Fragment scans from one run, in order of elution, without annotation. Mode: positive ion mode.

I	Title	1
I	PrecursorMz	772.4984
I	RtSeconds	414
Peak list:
(91.0540, 3)
(296.2486, 20)
(318.2388, 31)
(614.4005, 7)
(659.4014, 15)
(683.4312, 15)
(719.4370, 54)
(754.4902, 24)
(772.5098, 100)
$$$$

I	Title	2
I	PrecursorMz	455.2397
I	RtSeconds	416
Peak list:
(123.1111, 2)
(163.1448, 2)
(169.1002, 9)
(173.1307, 5)
(229.0568, 8)
(317.1833, 3)
(399.1319, 14)
(455.2331, 100)
$$$$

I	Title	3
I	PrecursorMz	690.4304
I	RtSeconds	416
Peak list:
(107.0493, 4)
(279.2272, 3)
(318.2413, 72)
(364.2711, 4)
(395.1511, 2)
(395.1784, 100)
$$$$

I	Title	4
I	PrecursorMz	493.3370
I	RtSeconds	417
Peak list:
(91.0567, 44)
(105.0719, 55)
(107.0489, 100)
(121.0649, 51)
(133.0592, 17)
(134.0647, 17)
(145.0689, 17)
(146.0692, 43)
(149.0969, 26)
(159.0806, 9)
(160.0829, 27)
(163.0780, 50)
(163.0907, 9)
(164.0821, 14)
(171.0759, 28)
(195.0385, 30)
(196.0399, 30)
(201.0943, 20)
(325.1186, 39)
(325.1403, 52)
(326.1432, 39)
(439.3107, 45)
(461.1270, 46)
(475.2908, 62)
(493.3372, 24)
$$$$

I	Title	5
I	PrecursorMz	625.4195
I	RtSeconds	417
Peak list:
(81.0714, 3)
(127.1088, 8)
(279.2343, 45)
(280.2632, 3)
(296.2597, 100)
$$$$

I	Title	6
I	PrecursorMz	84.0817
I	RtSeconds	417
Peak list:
(41.0423, 36)
(42.0377, 100)
(43.0578, 13)
(51.9974, 2)
(54.0121, 1)
(57.9374, 4)
(68.0533, 5)
$$$$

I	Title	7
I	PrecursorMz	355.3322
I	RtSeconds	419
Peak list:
(41.0420, 8)
(60.0829, 100)
(70.0687, 7)
(73.0507, 7)
(81.0728, 4)
(95.0850, 15)
(107.0493, 2)
(109.0993, 10)
(119.0849, 5)
(123.1159, 2)
(127.1081, 7)
(135.1223, 22)
(169.1180, 24)
(175.0803, 8)
(261.2161, 21)
(275.2325, 5)
(279.2384, 39)
(296.2584, 92)
(303.2354, 17)
(320.2572, 4)
$$$$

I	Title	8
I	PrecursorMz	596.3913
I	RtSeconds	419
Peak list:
(95.0851, 1)
(109.1019, 1)
(149.1327, 1)
(245.2257, 3)
(246.2259, 2)
(261.2272, 2)
(263.2381, 4)
(264.2417, 3)
(279.2305, 4)
(280.2657, 11)
(281.2681, 13)
(296.2565, 3)
(297.2595, 3)
(298.2761, 3)
(318.2408, 100)
(318.2947, 1)
(319.2535, 1)
$$$$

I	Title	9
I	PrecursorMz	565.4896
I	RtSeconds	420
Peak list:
(84.0864, 5)
(98.9809, 12)
(109.1001, 9)
(120.0834, 3)
(127.1105, 7)
(175.0930, 35)
(187.1557, 16)
(251.1918, 51)
(279.2341, 44)
(280.2762, 19)
(287.1875, 10)
(296.2612, 100)
(297.2799, 10)
(318.2219, 10)
(318.2471, 10)
(506.3500, 46)
(547.3289, 34)
$$$$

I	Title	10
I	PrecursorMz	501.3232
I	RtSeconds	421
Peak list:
(109.1013, 52)
(112.1174, 21)
(137.0966, 8)
(189.1638, 27)
(201.1664, 19)
(205.0685, 95)
(213.1698, 39)
(223.1664, 40)
(338.6966, 37)
(466.3051, 100)
$$$$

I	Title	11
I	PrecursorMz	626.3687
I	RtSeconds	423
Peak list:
(91.0517, 11)
(95.0894, 8)
(107.0502, 3)
(109.1062, 6)
(145.0645, 7)
(147.0797, 12)
(149.0248, 23)
(149.0976, 5)
(163.0797, 7)
(177.0921, 13)
(205.0906, 3)
(261.2226, 9)
(263.2514, 9)
(278.2532, 32)
(296.2636, 100)
(297.2670, 30)
(318.2437, 14)
(330.1778, 48)
(348.1810, 7)
$$$$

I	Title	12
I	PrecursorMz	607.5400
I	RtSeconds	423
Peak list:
(125.0997, 4)
(147.1198, 14)
(279.2280, 6)
(294.2104, 20)
(294.2757, 100)
(296.2624, 67)
(297.2576, 13)
(312.2876, 68)
(330.1776, 7)
$$$$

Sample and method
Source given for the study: unidentified soil organisms
MS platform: TripleTOF 5600
Method: positive mode, TripleTOF 5600
Material: soil
Dataset: Nitrogen deposition soil samples
